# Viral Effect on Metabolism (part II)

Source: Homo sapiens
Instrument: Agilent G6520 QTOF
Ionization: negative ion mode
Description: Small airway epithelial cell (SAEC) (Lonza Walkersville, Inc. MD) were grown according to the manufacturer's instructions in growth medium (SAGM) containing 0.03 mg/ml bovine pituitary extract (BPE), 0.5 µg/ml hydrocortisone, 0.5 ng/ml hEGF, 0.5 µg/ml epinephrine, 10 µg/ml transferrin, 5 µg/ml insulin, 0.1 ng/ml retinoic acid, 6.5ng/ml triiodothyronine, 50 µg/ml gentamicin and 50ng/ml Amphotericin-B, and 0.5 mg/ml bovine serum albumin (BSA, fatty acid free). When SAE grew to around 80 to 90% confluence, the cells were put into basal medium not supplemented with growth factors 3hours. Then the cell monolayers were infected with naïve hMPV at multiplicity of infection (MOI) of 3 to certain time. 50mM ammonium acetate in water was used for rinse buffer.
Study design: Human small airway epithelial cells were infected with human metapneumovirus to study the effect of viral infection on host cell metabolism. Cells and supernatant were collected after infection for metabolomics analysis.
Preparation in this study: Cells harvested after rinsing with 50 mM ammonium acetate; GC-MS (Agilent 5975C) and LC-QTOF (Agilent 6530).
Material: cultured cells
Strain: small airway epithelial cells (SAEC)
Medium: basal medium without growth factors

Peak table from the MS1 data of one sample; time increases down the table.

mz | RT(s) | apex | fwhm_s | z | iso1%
459.307 | 2037 | 1.7e3 | 73 | - | -
213.186 | 2037 | 1.2e3 | 8 | - | -
345.001 | 2038 | 1.9e3 | 9 | - | -
287.042 | 2038 | 1.2e3 | 6 | - | -
590.349 | 2038 | 1.2e3 | 22 | - | -
248.051 | 2039 | 2.1e3 | 18 | - | -
276.052 | 2039 | 1.4e3 | 10 | - | -
277.055 | 2040 | 1.5e3 | 13 | - | -
285.261 | 2040 | 1.2e3 | 24 | - | -
341.031 | 2043 | 2.0e3 | 13 | - | -
307.013 | 2044 | 2.2e3 | 29 | - | -
352.088 | 2044 | 1.6e3 | 35 | - | -
475.297 | 2044 | 1.5e3 | 49 | - | -
287.101 | 2045 | 2.2e3 | 66 | - | -
366.053 | 2045 | 1.6e3 | 54 | - | -
339.195 | 2045 | 1.3e3 | 58 | - | -
125.009 | 2045 | 1.2e3 | 51 | - | -
277.058 | 2045 | 1.2e3 | 7 | - | -
434.284 | 2046 | 1.4e3 | 29 | - | -
564.340 | 2047 | 1.2e3 | 47 | - | -
449.274 | 2049 | 1.4e3 | 8 | - | -
441.112 | 2049 | 1.3e3 | 58 | - | -
316.063 | 2051 | 1.4e3 | 101 | - | -
423.095 | 2051 | 1.3e3 | 30 | - | -
366.109 | 2052 | 1.6e3 | 19 | - | -
316.066 | 2052 | 1.4e3 | 11 | - | -
461.290 | 2055 | 1.8e3 | 12 | - | -
183.009 | 2055 | 1.3e3 | 23 | - | -
301.072 | 2055 | 1.2e3 | 32 | - | -
390.246 | 2056 | 1.2e3 | 13 | - | -
210.919 | 2056 | 1.2e3 | 14 | - | -
434.287 | 2059 | 1.5e3 | 8 | - | -
388.134 | 2060 | 1.8e3 | 141 | - | -
287.047 | 2060 | 1.6e3 | 42 | - | -
234.048 | 2061 | 1.4e3 | 22 | - | -
250.034 | 2061 | 1.3e3 | 24 | - | -
195.045 | 2062 | 1.4e3 | 8 | - | -
157.033 | 2063 | 1.4e3 | 144 | - | -
289.111 | 2063 | 1.3e3 | 9 | - | -
263.102 | 2064 | 1.9e3 | 35 | - | -
261.125 | 2064 | 1.6e3 | 27 | - | -
156.951 | 2064 | 1.4e3 | 23 | - | -
475.290 | 2064 | 1.3e3 | 10 | - | -
365.263 | 2064 | 1.3e3 | 7 | - | -
234.050 | 2065 | 1.6e3 | 49 | - | -
388.139 | 2065 | 1.2e3 | 8 | - | -
244.990 | 2065 | 1.2e3 | 11 | - | -
461.288 | 2066 | 1.7e3 | 7 | - | -
345.002 | 2068 | 1.6e3 | 8 | - | -
292.892 | 2070 | 1.2e3 | 7 | - | -
462.281 | 2071 | 1.2e3 | 31 | - | -
446.272 | 2073 | 1.4e3 | 63 | - | -
390.245 | 2073 | 1.2e3 | 12 | - | -
263.105 | 2074 | 1.7e3 | 7 | - | -
210.923 | 2075 | 1.2e3 | 22 | - | -
344.998 | 2076 | 1.7e3 | 9 | - | -
257.047 | 2076 | 1.2e3 | 84 | - | -
455.120 | 2076 | 1.2e3 | 52 | - | -
423.098 | 2077 | 1.2e3 | 15 | - | -
195.044 | 2078 | 1.5e3 | 30 | - | -
443.087 | 2079 | 1.5e3 | 38 | 1 | 33
372.114 | 2079 | 1.4e3 | 16 | - | -
448.266 | 2080 | 1.8e3 | 12 | - | -
265.032 | 2081 | 1.2e3 | 13 | - | -
372.111 | 2084 | 1.4e3 | 14 | - | -
390.250 | 2085 | 1.3e3 | 14 | - | -
289.108 | 2086 | 1.2e3 | 11 | - | -
156.948 | 2087 | 1.2e3 | 11 | - | -
315.254 | 2088 | 1.3e3 | 17 | - | -
441.115 | 2088 | 1.2e3 | 9 | - | -
304.172 | 2089 | 1.2e3 | 19 | - | -
361.187 | 2091 | 1.2e3 | 14 | - | -
265.032 | 2092 | 1.3e3 | 6 | - | -
212.071 | 2093 | 1.2e3 | 28 | - | -
